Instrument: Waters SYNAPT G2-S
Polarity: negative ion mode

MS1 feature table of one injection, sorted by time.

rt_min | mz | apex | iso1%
8.24 | 206.898 | 3.3e2 | -
8.24 | 319.231 | 3.3e2 | -
8.24 | 929.533 | 3.0e2 | -
8.27 | 659.340 | 1.2e3 | -
8.27 | 860.532 | 4.8e2 | -
8.27 | 435.206 | 4.7e2 | -
8.28 | 537.237 | 1.4e3 | -
8.28 | 913.582 | 7.1e2 | -
8.28 | 297.614 | 5.0e2 | -
8.28 | 379.248 | 4.8e2 | -
8.28 | 317.640 | 4.3e2 | -
8.28 | 902.523 | 4.2e2 | -
8.30 | 345.280 | 2.7e3 | -
8.30 | 343.263 | 2.3e3 | -
8.30 | 930.543 | 2.1e3 | 81
8.30 | 491.236 | 1.9e3 | -
8.30 | 389.269 | 1.7e3 | -
8.30 | 954.545 | 1.5e3 | 75
8.30 | 519.292 | 1.3e3 | -
8.30 | 499.305 | 8.9e2 | -
8.30 | 511.267 | 3.3e2 | -
8.32 | 673.210 | 5.8e2 | -
8.32 | 615.186 | 5.6e2 | -
8.32 | 594.268 | 5.2e2 | -
8.32 | 601.212 | 4.3e2 | -
8.32 | 662.324 | 4.2e2 | -
8.34 | 607.421 | 6.9e2 | -
8.34 | 393.138 | 6.7e2 | -
8.34 | 515.289 | 5.1e2 | -
8.35 | 174.956 | 2.0e3 | -
8.35 | 661.358 | 1.9e3 | -
8.35 | 485.328 | 1.2e3 | -
8.35 | 776.545 | 8.9e2 | -
8.35 | 729.345 | 7.9e2 | -
8.35 | 349.059 | 5.0e2 | -
8.35 | 577.268 | 4.2e2 | -
8.37 | 668.262 | 8.0e2 | -
8.37 | 726.356 | 5.4e2 | -
8.37 | 939.537 | 3.4e2 | -
8.39 | 881.599 | 2.6e3 | -
8.39 | 535.228 | 2.3e3 | -
8.39 | 595.246 | 1.6e3 | -
8.39 | 523.229 | 1.4e3 | -
8.39 | 528.266 | 1.2e3 | -
8.39 | 878.583 | 9.9e2 | -
8.39 | 193.085 | 6.5e2 | -
8.39 | 647.325 | 6.3e2 | -
8.39 | 629.296 | 6.0e2 | -
8.39 | 601.279 | 4.3e2 | -
8.39 | 741.345 | 4.2e2 | -
8.39 | 368.263 | 3.7e2 | -
8.39 | 664.287 | 3.7e2 | -
8.39 | 675.333 | 2.9e2 | -
8.39 | 572.288 | 2.9e2 | -
8.39 | 600.229 | 2.8e2 | -
8.40 | 263.168 | 6.7e2 | -
8.40 | 718.540 | 5.8e2 | -
8.40 | 791.540 | 5.0e2 | -
8.40 | 685.321 | 4.8e2 | -
8.40 | 809.506 | 4.2e2 | -
8.40 | 154.948 | 4.0e2 | -
8.40 | 772.227 | 3.2e2 | -
8.42 | 307.158 | 2.6e3 | -
8.42 | 288.619 | 2.0e3 | 33
8.42 | 725.350 | 1.4e3 | -
8.42 | 860.692 | 3.9e2 | -
8.42 | 637.257 | 3.3e2 | -
8.45 | 401.193 | 9.2e2 | -
8.45 | 497.292 | 8.4e2 | -
8.45 | 788.526 | 6.9e2 | -
8.45 | 180.973 | 6.5e2 | -
8.45 | 271.206 | 6.1e2 | -
8.45 | 307.195 | 5.8e2 | -
8.45 | 436.250 | 5.2e2 | -
8.45 | 452.923 | 3.8e2 | -
8.47 | 592.265 | 2.7e3 | -
8.47 | 505.257 | 2.6e3 | -
8.47 | 353.233 | 2.1e3 | -
8.47 | 467.241 | 1.9e3 | -
8.47 | 315.197 | 1.0e3 | -
8.47 | 540.272 | 4.4e2 | -
8.48 | 567.294 | 2.1e3 | 31
8.48 | 377.233 | 1.8e3 | 20
8.48 | 660.253 | 8.2e2 | 52
8.48 | 464.292 | 6.1e2 | -
8.48 | 516.273 | 5.7e2 | -
8.48 | 673.321 | 5.6e2 | -
8.48 | 926.508 | 5.1e2 | -
8.48 | 555.272 | 4.9e2 | -
8.48 | 807.381 | 4.6e2 | -
8.48 | 824.563 | 4.3e2 | -
8.48 | 792.523 | 4.2e2 | -
8.48 | 289.620 | 3.6e2 | -
8.48 | 656.324 | 3.3e2 | -
8.48 | 614.268 | 2.8e2 | -
8.50 | 347.098 | 1.2e3 | -
8.50 | 643.306 | 1.0e3 | -
8.50 | 635.283 | 7.1e2 | -
8.50 | 469.110 | 5.0e2 | -
8.50 | 545.294 | 4.5e2 | -
8.50 | 305.125 | 4.5e2 | -
8.50 | 664.195 | 3.6e2 | -
8.50 | 779.358 | 3.5e2 | -
8.52 | 699.335 | 1.9e3 | -
8.52 | 502.288 | 1.9e3 | 25
8.52 | 405.065 | 1.1e3 | -
8.52 | 593.269 | 1.1e3 | -
8.52 | 663.289 | 1.0e3 | -
8.52 | 455.316 | 1.0e3 | -
8.52 | 384.218 | 1.0e3 | -
8.52 | 1046.707 | 7.9e2 | -
8.52 | 566.289 | 6.9e2 | -
8.52 | 206.898 | 6.7e2 | -
8.52 | 855.499 | 6.1e2 | -
8.52 | 291.164 | 5.4e2 | -
8.52 | 878.517 | 5.0e2 | -
8.52 | 851.487 | 4.0e2 | -
8.52 | 625.205 | 2.9e2 | -
8.54 | 631.309 | 2.8e3 | 47
8.54 | 669.324 | 1.9e3 | 39
8.54 | 293.179 | 1.9e3 | -
8.54 | 236.105 | 1.8e3 | -
8.54 | 389.270 | 1.5e3 | -
8.54 | 274.885 | 8.6e2 | -
8.54 | 899.586 | 5.0e2 | -
8.54 | 814.548 | 3.6e2 | -
8.54 | 747.503 | 3.5e2 | -
8.54 | 200.881 | 3.3e2 | -
8.55 | 499.267 | 1.7e3 | -
8.55 | 759.207 | 8.5e2 | -
8.55 | 663.272 | 7.3e2 | -
8.55 | 896.555 | 6.2e2 | -
8.55 | 723.514 | 4.4e2 | -
8.55 | 282.252 | 4.0e2 | -
8.55 | 567.252 | 3.8e2 | -
8.55 | 319.232 | 3.4e2 | -
8.57 | 776.559 | 6.5e2 | -
8.57 | 860.538 | 5.4e2 | -
8.57 | 940.545 | 4.2e2 | -
8.57 | 752.368 | 4.1e2 | -
8.57 | 966.563 | 3.3e2 | -
8.57 | 954.539 | 3.3e2 | -
8.59 | 339.185 | 2.6e3 | -
8.59 | 498.263 | 2.4e3 | -
8.59 | 769.560 | 1.2e3 | -
8.59 | 379.249 | 5.6e2 | -
8.59 | 918.474 | 3.3e2 | -
8.60 | 528.272 | 1.0e3 | -
8.60 | 149.060 | 6.8e2 | -
8.60 | 379.122 | 6.1e2 | -
8.60 | 779.363 | 5.9e2 | -
8.60 | 511.268 | 5.9e2 | -
8.60 | 365.140 | 5.7e2 | -
8.60 | 241.218 | 5.4e2 | -
8.60 | 938.533 | 5.0e2 | -
8.60 | 878.594 | 5.0e2 | -
8.60 | 783.509 | 4.9e2 | -
8.63 | 542.288 | 1.6e3 | -
8.63 | 194.906 | 8.7e2 | -
8.63 | 962.534 | 6.0e2 | -
8.63 | 503.296 | 5.2e2 | -
8.63 | 864.570 | 4.6e2 | -
8.63 | 342.874 | 4.6e2 | -
8.63 | 311.223 | 4.6e2 | -
8.63 | 817.534 | 4.5e2 | -
8.63 | 267.143 | 4.2e2 | -
8.63 | 268.869 | 3.7e2 | -
8.63 | 146.962 | 3.0e2 | -
8.65 | 876.492 | 1.4e3 | -
8.65 | 695.340 | 1.2e3 | 44
8.65 | 333.207 | 1.2e3 | -
8.65 | 662.481 | 7.2e2 | -
8.65 | 880.612 | 6.2e2 | -
8.65 | 389.197 | 6.2e2 | -
8.65 | 518.251 | 5.7e2 | -
8.65 | 994.505 | 5.1e2 | -
8.65 | 921.560 | 3.8e2 | -
8.65 | 793.375 | 3.5e2 | -
8.65 | 858.614 | 3.0e2 | -
8.67 | 383.210 | 1.7e3 | -
8.67 | 782.494 | 1.6e3 | -
8.67 | 810.541 | 1.4e3 | -
8.67 | 898.576 | 1.1e3 | -
8.67 | 788.541 | 9.1e2 | -
8.67 | 597.307 | 8.7e2 | -
8.67 | 504.305 | 6.9e2 | -
8.67 | 205.160 | 6.3e2 | -
8.67 | 566.249 | 4.7e2 | -
8.67 | 711.336 | 4.0e2 | -
8.67 | 632.319 | 3.9e2 | -
8.68 | 277.145 | 1.3e3 | -
8.68 | 872.553 | 1.1e3 | 62
8.68 | 233.155 | 5.2e2 | -
8.68 | 737.348 | 4.9e2 | -
8.68 | 735.351 | 4.0e2 | -
8.68 | 467.277 | 3.9e2 | -
8.68 | 541.259 | 3.3e2 | -
8.68 | 565.329 | 2.8e2 | -
8.70 | 387.287 | 2.0e3 | -
8.70 | 178.067 | 1.1e3 | -
8.70 | 704.239 | 6.1e2 | -
8.70 | 901.545 | 4.0e2 | -
8.70 | 760.516 | 4.0e2 | -
8.70 | 815.437 | 3.3e2 | -
8.72 | 537.245 | 1.3e3 | -
8.72 | 922.576 | 9.8e2 | -
8.72 | 671.328 | 4.0e2 | -
8.72 | 738.508 | 3.9e2 | -
8.72 | 843.545 | 3.1e2 | -
8.74 | 499.247 | 6.2e2 | -
8.74 | 534.289 | 5.1e2 | -
8.74 | 637.258 | 5.0e2 | -
8.74 | 439.246 | 5.0e2 | -
8.74 | 927.508 | 3.8e2 | -
8.74 | 523.248 | 3.7e2 | -
8.74 | 804.517 | 3.7e2 | -
8.75 | 463.289 | 1.5e3 | -
8.75 | 517.255 | 5.3e2 | -
8.75 | 451.245 | 5.3e2 | -
8.75 | 1062.772 | 4.8e2 | -
8.75 | 319.230 | 4.7e2 | -
8.75 | 641.197 | 3.6e2 | -
8.75 | 772.523 | 3.3e2 | -
8.75 | 319.195 | 3.0e2 | -
8.77 | 417.102 | 1.4e3 | 33
8.77 | 577.357 | 1.2e3 | 39
8.77 | 357.141 | 1.2e3 | -
8.77 | 371.156 | 1.1e3 | -
8.77 | 1034.741 | 7.3e2 | 74
8.77 | 856.509 | 4.7e2 | -
8.77 | 878.588 | 4.0e2 | -
8.79 | 327.233 | 2.9e3 | -
8.79 | 695.191 | 1.7e3 | -
8.79 | 655.197 | 1.5e3 | -
8.79 | 691.246 | 1.2e3 | -
8.79 | 877.504 | 1.0e3 | -
8.79 | 407.153 | 6.8e2 | -
8.79 | 689.293 | 5.6e2 | -
8.79 | 673.322 | 5.4e2 | -
8.79 | 772.225 | 4.6e2 | -
8.79 | 968.484 | 3.5e2 | -
8.82 | 575.260 | 1.9e3 | -
8.82 | 699.335 | 1.3e3 | -
8.82 | 1058.740 | 8.5e2 | 64
8.82 | 800.449 | 6.3e2 | -
8.82 | 904.533 | 4.9e2 | -
8.82 | 811.550 | 4.8e2 | -
8.82 | 590.343 | 4.6e2 | -
8.82 | 721.355 | 4.3e2 | -
8.82 | 747.565 | 3.9e2 | -
8.82 | 844.562 | 3.6e2 | -
8.83 | 502.287 | 2.8e3 | 16
8.83 | 795.571 | 2.0e3 | -
8.83 | 810.525 | 1.6e3 | -
8.83 | 636.251 | 1.1e3 | -
8.83 | 553.276 | 5.2e2 | -
8.83 | 602.208 | 4.4e2 | -
8.83 | 199.593 | 4.4e2 | -
8.83 | 765.380 | 4.2e2 | -
8.85 | 248.080 | 1.5e3 | -
8.85 | 787.532 | 9.5e2 | -
8.85 | 377.109 | 8.6e2 | -
8.85 | 524.302 | 7.5e2 | -
8.85 | 783.499 | 7.3e2 | -
8.85 | 1036.751 | 7.0e2 | -
8.85 | 362.161 | 4.4e2 | -
8.85 | 393.139 | 4.4e2 | -
8.85 | 953.488 | 2.8e2 | -
8.87 | 279.191 | 1.6e3 | -
8.87 | 647.379 | 1.1e3 | -
8.87 | 612.330 | 7.8e2 | -
8.89 | 495.272 | 1.3e3 | -
8.89 | 343.157 | 5.6e2 | -
8.89 | 160.935 | 5.2e2 | -
8.89 | 904.516 | 4.8e2 | -
8.89 | 628.236 | 4.6e2 | -
8.89 | 769.502 | 3.8e2 | -
8.90 | 895.549 | 1.0e3 | -
8.90 | 816.533 | 5.9e2 | -
8.90 | 625.205 | 5.5e2 | -
8.90 | 928.526 | 5.2e2 | -
8.90 | 947.502 | 3.6e2 | -
8.90 | 656.319 | 3.3e2 | -
8.92 | 385.174 | 1.4e3 | -
8.92 | 335.222 | 9.4e2 | -
8.92 | 711.205 | 8.3e2 | -
8.92 | 859.690 | 6.5e2 | -
8.92 | 277.149 | 4.7e2 | -
8.92 | 723.334 | 4.3e2 | -
8.92 | 897.561 | 4.1e2 | -
8.94 | 713.313 | 1.9e3 | 42
8.94 | 379.155 | 1.5e3 | -
8.94 | 796.577 | 8.4e2 | -
8.94 | 907.528 | 8.1e2 | -
8.94 | 864.568 | 8.1e2 | -
8.94 | 329.248 | 7.4e2 | -
8.94 | 637.276 | 7.0e2 | -
8.94 | 183.012 | 6.3e2 | -
8.94 | 152.996 | 5.8e2 | -
8.94 | 881.608 | 5.3e2 | -
8.94 | 451.087 | 4.8e2 | -
8.94 | 923.579 | 4.8e2 | -
8.94 | 331.264 | 4.5e2 | -
8.94 | 632.313 | 4.1e2 | -
8.94 | 565.332 | 3.4e2 | -
8.95 | 671.340 | 2.2e3 | 45
8.95 | 558.290 | 1.7e3 | -
8.95 | 542.250 | 1.7e3 | -
8.95 | 590.249 | 1.6e3 | -
8.95 | 477.281 | 1.3e3 | -
8.95 | 818.530 | 7.5e2 | -
8.95 | 481.236 | 6.0e2 | -
8.95 | 626.216 | 5.4e2 | -
8.95 | 723.516 | 5.0e2 | -
8.95 | 79.957 | 5.0e2 | -
8.95 | 760.514 | 3.8e2 | -
8.97 | 774.541 | 2.2e3 | -
8.97 | 894.546 | 1.8e3 | -
8.97 | 492.346 | 1.2e3 | -
8.97 | 872.560 | 1.2e3 | -
8.97 | 457.235 | 7.5e2 | -
8.97 | 944.489 | 7.3e2 | -
8.97 | 761.530 | 6.1e2 | -
8.97 | 552.309 | 5.9e2 | -
8.97 | 307.194 | 5.3e2 | -
8.97 | 319.231 | 4.9e2 | -
8.97 | 496.273 | 4.4e2 | -
8.97 | 971.504 | 4.3e2 | -
8.97 | 1036.761 | 4.1e2 | -
8.97 | 681.327 | 4.0e2 | -
8.97 | 523.285 | 3.6e2 | -
8.97 | 921.564 | 3.5e2 | -
9.00 | 925.502 | 1.6e3 | -
9.00 | 765.525 | 1.0e3 | -
9.00 | 966.476 | 8.5e2 | 62
9.00 | 114.934 | 7.2e2 | -
9.00 | 777.551 | 7.0e2 | -
9.00 | 655.310 | 6.7e2 | -
9.00 | 931.520 | 5.6e2 | -
9.00 | 717.519 | 5.5e2 | -
9.00 | 949.506 | 5.5e2 | -
9.00 | 530.320 | 4.7e2 | -
9.00 | 508.340 | 3.4e2 | -
9.02 | 659.340 | 2.4e3 | 40
9.02 | 870.544 | 1.7e3 | 61
9.02 | 647.320 | 1.4e3 | -
9.02 | 614.271 | 3.8e2 | -
9.02 | 685.355 | 3.8e2 | -
9.03 | 192.083 | 1.9e3 | -
9.03 | 583.197 | 1.8e3 | -
9.03 | 903.522 | 1.7e3 | -
9.03 | 812.542 | 1.6e3 | -
9.03 | 654.605 | 9.9e2 | -
9.03 | 896.557 | 8.5e2 | 61
9.03 | 955.548 | 5.7e2 | -
9.03 | 687.233 | 5.5e2 | -
9.03 | 920.561 | 4.9e2 | -
9.03 | 613.334 | 3.8e2 | -
9.03 | 100.934 | 3.7e2 | -
9.05 | 623.190 | 1.9e3 | -
9.05 | 581.240 | 1.2e3 | -
9.05 | 619.246 | 1.1e3 | -
9.05 | 833.513 | 9.7e2 | -
9.05 | 601.278 | 8.1e2 | -
9.05 | 625.202 | 7.1e2 | -
9.05 | 642.959 | 6.5e2 | -
9.05 | 780.567 | 5.0e2 | -
9.05 | 814.550 | 4.9e2 | -
9.05 | 755.389 | 3.7e2 | -
9.05 | 579.219 | 3.5e2 | -
9.05 | 130.966 | 3.1e2 | -
9.07 | 588.330 | 1.6e3 | 43
9.07 | 665.307 | 1.0e3 | -
9.07 | 796.579 | 1.0e3 | -
9.07 | 809.510 | 8.8e2 | -
9.07 | 455.187 | 8.7e2 | -
9.07 | 942.475 | 8.5e2 | -
9.07 | 399.187 | 7.6e2 | -
9.07 | 481.260 | 7.5e2 | -
9.07 | 433.235 | 6.3e2 | -
9.07 | 696.343 | 5.2e2 | -
9.07 | 820.560 | 5.2e2 | -
9.09 | 412.252 | 2.0e3 | -
9.09 | 788.531 | 1.6e3 | -
9.09 | 199.090 | 1.4e3 | -
9.09 | 715.366 | 7.6e2 | 46
9.09 | 807.583 | 7.2e2 | -
9.09 | 192.584 | 6.6e2 | -
9.09 | 811.559 | 5.5e2 | -
9.09 | 684.343 | 5.1e2 | -
9.09 | 848.533 | 3.9e2 | -
9.10 | 323.190 | 2.8e3 | -
9.10 | 578.218 | 1.1e3 | -
9.10 | 880.603 | 1.1e3 | -
9.10 | 787.530 | 9.5e2 | -
9.10 | 530.308 | 8.5e2 | -
9.10 | 719.465 | 6.9e2 | -
9.10 | 829.484 | 5.1e2 | -
9.10 | 994.500 | 4.1e2 | -
9.10 | 809.408 | 3.9e2 | -
